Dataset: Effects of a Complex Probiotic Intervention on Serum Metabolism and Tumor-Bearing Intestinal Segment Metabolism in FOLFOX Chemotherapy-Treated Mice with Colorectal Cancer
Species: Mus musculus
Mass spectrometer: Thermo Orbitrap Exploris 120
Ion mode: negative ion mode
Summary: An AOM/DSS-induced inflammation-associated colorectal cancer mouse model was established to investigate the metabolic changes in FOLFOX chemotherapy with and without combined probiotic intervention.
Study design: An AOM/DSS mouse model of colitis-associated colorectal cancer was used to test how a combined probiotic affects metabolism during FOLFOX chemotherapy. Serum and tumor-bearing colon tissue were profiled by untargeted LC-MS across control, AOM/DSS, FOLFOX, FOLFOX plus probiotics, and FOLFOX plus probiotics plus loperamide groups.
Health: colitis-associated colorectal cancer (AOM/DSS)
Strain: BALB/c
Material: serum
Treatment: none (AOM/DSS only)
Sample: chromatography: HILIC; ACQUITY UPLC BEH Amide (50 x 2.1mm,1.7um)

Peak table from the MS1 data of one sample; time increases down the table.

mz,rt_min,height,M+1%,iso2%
272.018,2.12,7.1e4,-,-
137.024,2.12,7.0e4,-,-
868.604,2.12,6.1e4,-,-
467.299,2.13,4.5e5,26,-
285.206,2.13,3.7e5,16,-
540.270,2.13,3.2e5,-,-
273.169,2.13,2.7e5,-,-
530.277,2.13,2.0e5,-,-
186.056,2.13,1.2e5,-,-
142.050,2.13,9.6e4,-,-
144.045,2.13,9.5e4,-,-
222.968,2.13,7.8e4,-,-
220.178,2.13,6.9e4,-,-
165.836,2.13,6.7e4,-,-
122.024,2.13,6.6e4,-,-
215.013,2.13,6.5e4,-,-
138.019,2.13,6.3e4,-,-
635.281,2.13,5.8e4,-,-
885.488,2.13,5.5e4,-,-
231.035,2.13,5.4e4,-,-
228.027,2.13,4.7e4,-,-
249.077,2.15,8.0e5,8,-
628.381,2.15,7.9e5,-,-
368.058,2.15,2.8e5,-,-
248.081,2.15,1.9e5,-,-
395.095,2.15,1.2e5,-,-
173.025,2.15,1.1e5,-,-
146.024,2.15,8.8e4,-,-
227.128,2.15,6.8e4,-,-
254.062,2.15,6.4e4,-,-
256.092,2.15,6.2e4,-,-
87.045,2.15,5.4e4,-,-
151.060,2.16,4.2e5,-,-
131.071,2.16,1.5e5,-,-
281.175,2.16,1.5e5,-,-
761.578,2.16,1.1e5,-,-
871.686,2.16,8.4e4,-,-
246.980,2.16,8.3e4,-,-
250.144,2.16,4.1e4,-,-
222.076,2.17,6.3e5,-,-
296.072,2.17,4.1e5,-,-
239.986,2.17,4.0e5,-,-
516.271,2.17,3.7e5,-,-
216.980,2.17,2.9e5,-,-
619.455,2.17,2.6e5,-,-
594.339,2.17,2.2e5,23,-
88.040,2.17,1.3e5,-,-
186.087,2.17,8.5e4,-,-
99.008,2.17,8.3e4,-,-
88.004,2.17,6.5e4,-,-
817.576,2.17,5.8e4,-,-
167.836,2.17,4.2e4,-,-
120.020,2.17,3.8e4,-,-
86.024,2.17,3.7e4,-,-
206.973,2.17,2.5e4,-,-
141.016,2.18,1.6e6,5,-
155.009,2.18,8.4e5,-,-
111.019,2.18,4.8e5,-,-
445.076,2.18,3.8e5,-,-
269.053,2.18,1.8e5,-,-
311.185,2.18,7.5e4,-,-
818.587,2.18,7.0e4,52,-
233.077,2.18,5.9e4,-,-
840.573,2.18,5.0e4,-,-
226.011,2.18,4.1e4,-,-
271.050,2.18,3.8e4,-,-
143.071,2.18,3.5e4,-,-
197.117,2.18,3.2e4,-,-
584.382,2.18,2.7e4,-,-
171.138,2.18,2.7e4,-,-
283.190,2.19,1.1e6,17,-
215.053,2.19,3.7e5,-,-
600.350,2.19,2.7e5,31,-
245.083,2.19,2.3e5,-,-
573.314,2.19,1.8e5,-,-
443.255,2.19,1.7e5,-,-
546.295,2.19,1.5e5,-,-
121.029,2.19,1.4e5,-,-
508.072,2.19,1.3e5,-,-
136.891,2.19,1.2e5,-,-
230.996,2.19,9.0e4,-,-
116.928,2.19,7.4e4,-,-
205.159,2.19,7.2e4,-,-
135.894,2.19,5.8e4,-,-
171.056,2.19,5.4e4,-,-
203.022,2.19,5.1e4,-,-
684.100,2.19,4.9e4,-,-
182.988,2.19,4.7e4,-,-
133.050,2.19,4.7e4,-,-
112.987,2.19,4.6e4,-,-
160.061,2.19,4.4e4,-,-
148.970,2.19,4.3e4,-,-
552.329,2.19,4.0e4,-,-
249.987,2.19,3.9e4,-,-
126.904,2.19,3.6e4,-,-
114.936,2.19,3.0e4,-,-
189.040,2.21,9.7e5,-,-
287.056,2.21,3.2e5,-,-
596.354,2.21,1.1e5,-,-
287.185,2.21,8.3e4,-,-
470.274,2.21,8.0e4,-,-
231.067,2.21,8.0e4,-,-
218.005,2.21,6.0e4,-,-
237.185,2.21,5.0e4,-,-
79.957,2.21,4.8e4,-,-
437.289,2.21,3.8e4,-,-
253.030,2.21,3.5e4,-,-
159.064,2.21,3.4e4,-,-
239.059,2.21,3.3e4,-,-
115.076,2.21,3.0e4,-,-
496.303,2.22,9.2e5,44,11
246.991,2.22,7.5e5,-,-
255.159,2.22,4.0e5,17,-
257.175,2.22,2.2e5,-,-
277.110,2.22,1.6e5,-,-
415.196,2.22,1.2e5,-,-
243.898,2.22,1.0e5,-,-
844.604,2.22,8.5e4,-,-
604.287,2.22,5.5e4,-,-
195.932,2.22,3.8e4,-,-
199.133,2.22,3.0e4,-,-
586.276,2.22,2.5e4,-,-
556.324,2.23,2.4e5,27,-
302.054,2.23,1.7e5,-,-
100.022,2.23,9.3e4,-,-
144.012,2.23,7.1e4,-,-
157.011,2.23,5.6e4,-,-
186.056,2.23,5.5e4,-,-
259.062,2.23,3.3e4,-,-
171.946,2.23,3.0e4,-,-
203.988,2.23,2.5e4,-,-
224.067,2.23,2.3e4,-,-
165.076,2.24,9.8e4,-,-
190.858,2.24,7.8e4,-,-
169.833,2.24,5.9e4,-,-
142.975,2.24,4.6e4,-,-
279.126,2.24,4.2e4,-,-
253.020,2.24,3.6e4,-,-
165.019,2.24,3.0e4,-,-
331.263,2.24,2.9e4,-,-
215.072,2.25,9.5e5,-,-
263.112,2.25,3.8e5,-,-
214.076,2.25,2.4e5,-,-
540.329,2.25,1.2e5,-,-
263.094,2.25,1.1e5,-,-
284.124,2.25,8.6e4,-,-
188.971,2.25,7.3e4,-,-
564.329,2.25,6.7e4,-,-
187.009,2.25,5.6e4,-,-
747.563,2.25,4.3e4,-,-
177.030,2.25,2.3e4,-,-
209.948,2.27,5.0e5,12,16
202.986,2.27,2.0e5,-,-
158.118,2.27,1.1e5,-,-
245.092,2.27,1.1e5,-,-
189.112,2.27,9.5e4,-,-
395.098,2.27,9.0e4,-,-
127.948,2.27,5.5e4,-,-
207.050,2.27,3.2e4,-,-
569.363,2.27,2.4e4,-,-
216.879,2.27,2.3e4,-,-
228.204,2.27,2.1e4,-,-
306.057,2.28,1.6e6,11,-
269.066,2.28,1.1e6,10,-
242.077,2.28,7.0e5,11,-
253.143,2.28,2.2e5,-,-
188.092,2.28,1.9e5,-,-
127.001,2.28,1.7e5,-,-
367.083,2.28,1.4e5,-,-
153.030,2.28,1.4e5,-,-
301.020,2.28,1.4e5,-,-
344.012,2.28,1.3e5,-,-
487.130,2.28,1.1e5,-,-
332.061,2.28,9.6e4,-,-
183.040,2.28,9.5e4,-,-
350.063,2.28,8.8e4,-,-
302.098,2.28,4.6e4,-,-
278.054,2.28,4.4e4,-,-
355.075,2.28,3.9e4,-,-
225.185,2.28,3.6e4,-,-
593.440,2.28,3.2e4,-,-
385.997,2.28,3.0e4,-,-
171.831,2.28,2.8e4,-,-
225.051,2.28,2.8e4,-,-
182.929,2.28,2.8e4,-,-
209.154,2.28,2.5e4,-,-
130.014,2.28,2.4e4,-,-
328.038,2.29,7.3e5,11,-
354.043,2.29,6.6e4,-,-
265.043,2.29,4.4e4,-,-
245.894,2.29,3.2e4,-,-
293.211,2.29,2.8e4,-,-
185.154,2.29,2.2e4,-,-
255.017,2.29,2.1e4,-,-
393.263,2.30,2.1e5,24,-
249.185,2.30,6.0e4,-,-
164.035,2.30,3.1e4,-,-
325.064,2.30,2.7e4,-,-
568.320,2.30,2.5e4,-,-
556.360,2.31,1.5e5,-,-
255.046,2.31,4.3e4,-,-
217.877,2.31,3.8e4,-,-
282.178,2.31,2.6e4,-,-
255.255,2.31,2.4e4,-,-
283.284,2.31,2.3e4,-,-
307.154,2.33,1.6e5,16,-
271.190,2.33,1.5e5,16,-
263.164,2.33,8.6e4,-,-
309.170,2.33,5.4e4,-,-
346.140,2.33,3.2e4,-,-
159.029,2.33,3.1e4,-,-
216.980,2.34,1.9e5,-,-
843.656,2.34,8.6e4,-,-
220.064,2.34,3.9e4,-,-
207.004,2.34,2.8e4,-,-
175.035,2.34,2.7e4,-,-
133.050,2.34,2.3e4,-,-
243.159,2.34,2.2e4,-,-
230.996,2.35,1.4e6,9,5
309.100,2.35,9.2e4,-,-
252.978,2.35,5.9e4,-,-
353.929,2.35,5.6e4,-,-
357.134,2.35,5.0e4,-,-
194.045,2.35,4.8e4,-,-
268.952,2.35,4.7e4,-,-
315.973,2.35,3.8e4,-,-
241.143,2.35,3.7e4,-,-
410.199,2.35,3.6e4,-,-
337.955,2.35,3.6e4,-,-
206.020,2.35,3.6e4,-,-
276.076,2.35,3.5e4,-,-
274.104,2.35,3.0e4,-,-
389.105,2.35,2.2e4,-,-
277.072,2.37,1.7e5,-,-
617.271,2.37,7.3e4,-,-
345.136,2.37,5.0e4,-,-
555.153,2.37,3.3e4,-,-
281.139,2.37,3.3e4,-,-
269.175,2.38,5.3e5,16,-
686.329,2.38,1.5e5,29,-
267.159,2.38,1.4e5,17,-
423.274,2.38,1.4e5,-,-
223.169,2.38,9.9e4,-,-
189.112,2.38,3.4e4,-,-
662.329,2.39,2.1e5,40,-
642.360,2.39,8.3e4,31,-
325.201,2.39,3.2e4,-,-
530.278,2.39,2.7e4,-,-
246.087,2.39,2.1e4,-,-
257.175,2.40,3.7e5,14,-
364.212,2.40,7.5e4,-,-
640.344,2.40,5.8e4,-,-
186.076,2.40,2.4e4,-,-
224.802,2.40,2.3e4,-,-
283.077,2.42,9.7e5,7,2
258.055,2.42,8.7e4,-,-
295.154,2.42,7.6e4,-,-
220.082,2.42,3.7e4,-,-
225.795,2.42,2.1e4,-,-
188.082,2.43,1.0e6,11,-
256.058,2.43,2.3e5,-,-
638.329,2.43,1.4e5,35,-
251.078,2.43,1.2e5,-,-
386.199,2.43,1.1e5,24,-
172.064,2.43,3.0e4,-,-
285.093,2.44,1.3e5,-,-
525.033,2.44,9.1e4,-,-
319.139,2.44,8.3e4,-,-
273.090,2.44,4.3e4,-,-
255.246,2.44,3.9e4,-,-
281.255,2.44,3.6e4,-,-
267.122,2.44,3.0e4,-,-
315.070,2.44,2.7e4,-,-
175.097,2.44,2.7e4,-,-
215.032,2.45,3.6e5,9,35
643.287,2.45,3.5e5,-,-
242.051,2.45,3.0e5,7,-
666.289,2.45,9.4e4,-,-
261.087,2.45,8.4e4,25,-
236.078,2.45,7.1e4,-,-
258.074,2.45,5.4e4,-,-
309.170,2.45,5.2e4,-,-
144.102,2.45,4.0e4,-,-
412.182,2.45,3.5e4,-,-
222.097,2.45,3.2e4,-,-
192.958,2.45,3.2e4,-,-
192.052,2.45,2.5e4,-,-
279.248,2.45,2.2e4,-,-
130.050,2.46,5.3e5,-,-
253.092,2.46,2.8e5,11,-
701.289,2.46,1.9e5,-,-
384.184,2.46,1.8e5,18,-
193.071,2.46,1.6e5,-,-
255.159,2.46,1.4e5,13,-
228.062,2.46,4.3e4,-,-
229.048,2.46,4.1e4,-,-
480.118,2.46,3.2e4,-,-
101.060,2.46,2.7e4,-,-
345.135,2.46,2.7e4,-,-
299.073,2.46,2.6e4,-,-
223.019,2.46,2.4e4,-,-
485.067,2.46,2.1e4,-,-
140.035,2.46,2.0e4,-,-
599.318,2.48,2.5e5,-,-
537.232,2.48,9.3e4,-,-
336.071,2.48,8.9e4,-,-
202.108,2.48,4.4e4,-,-
211.169,2.48,3.2e4,-,-
188.092,2.48,2.2e4,-,-
249.096,2.48,2.1e4,-,-
595.287,2.50,1.3e6,30,-
429.081,2.50,1.8e5,-,-
492.076,2.50,5.0e4,-,-
261.006,2.50,4.7e4,-,-
491.336,2.50,2.7e4,-,-
643.286,2.53,1.5e6,-,-
645.301,2.53,3.1e5,-,-
382.168,2.53,9.7e4,-,-
359.150,2.53,9.2e4,-,-
299.185,2.53,7.1e4,-,-
170.832,2.53,5.9e4,-,-
237.097,2.53,4.0e4,-,-
245.042,2.53,3.9e4,-,-
544.266,2.53,2.9e4,-,-
193.025,2.53,2.6e4,-,-
103.035,2.54,1.7e6,-,-
701.289,2.54,7.0e5,31,-
704.264,2.54,5.8e5,-,-
123.901,2.54,2.9e5,-,-
102.038,2.54,2.8e5,-,-
720.238,2.54,2.8e5,-,-
132.867,2.54,2.8e5,-,-
212.022,2.54,2.1e5,-,-
139.025,2.54,1.7e5,-,-
134.865,2.54,1.6e5,-,-
314.063,2.54,1.5e5,-,-
229.064,2.54,1.5e5,-,-
194.905,2.54,1.3e5,-,-
140.009,2.54,1.3e5,-,-
298.069,2.54,9.5e4,-,-
248.092,2.54,8.8e4,-,-
184.012,2.54,7.9e4,-,-
160.040,2.54,7.6e4,-,-
440.177,2.54,6.6e4,-,-
240.098,2.54,6.1e4,-,-
97.004,2.54,6.0e4,-,-
122.975,2.54,5.1e4,-,-
83.025,2.54,5.1e4,-,-
316.060,2.54,5.1e4,-,-
169.833,2.54,4.7e4,-,-
157.086,2.54,4.3e4,-,-
300.065,2.54,3.9e4,-,-
260.076,2.54,3.8e4,-,-
242.014,2.54,3.4e4,-,-
168.835,2.54,3.4e4,-,-
158.938,2.54,3.2e4,-,-
206.045,2.54,2.7e4,-,-
228.159,2.54,2.7e4,-,-
81.045,2.54,2.5e4,-,-
127.026,2.54,2.5e4,-,-
220.031,2.54,2.5e4,-,-
283.966,2.54,2.4e4,-,-
240.046,2.54,2.4e4,-,-
401.180,2.54,2.1e4,-,-
98.024,2.55,1.5e6,5,-
341.082,2.55,6.5e5,12,-
109.040,2.55,5.5e5,5,-
358.168,2.55,4.9e5,25,-
254.014,2.55,3.2e5,-,-
106.041,2.55,2.9e5,7,-
75.008,2.55,2.8e5,-,-
327.216,2.55,2.4e5,14,-
204.029,2.55,1.4e5,-,-
145.014,2.55,1.4e5,-,-
165.005,2.55,1.3e5,-,-
267.992,2.55,1.2e5,-,-
326.090,2.55,1.1e5,19,-
95.025,2.55,1.0e5,-,-
96.020,2.55,1.0e5,-,-
136.862,2.55,9.6e4,-,-
283.067,2.55,9.0e4,-,-
395.099,2.55,8.7e4,-,-
297.169,2.55,8.4e4,-,-
356.170,2.55,5.4e4,-,-
308.076,2.55,5.4e4,-,-
82.954,2.55,4.8e4,-,-
223.027,2.55,4.6e4,-,-
200.041,2.55,4.5e4,-,-
255.214,2.55,4.4e4,-,-
298.245,2.55,4.1e4,-,-
138.987,2.55,3.9e4,-,-
135.045,2.55,3.5e4,-,-
235.952,2.55,3.4e4,-,-
272.088,2.55,3.2e4,-,-
258.045,2.55,3.2e4,-,-
143.021,2.55,2.9e4,-,-
103.956,2.55,2.7e4,-,-
157.036,2.55,2.7e4,-,-
390.212,2.55,2.5e4,-,-
217.007,2.55,2.3e4,-,-
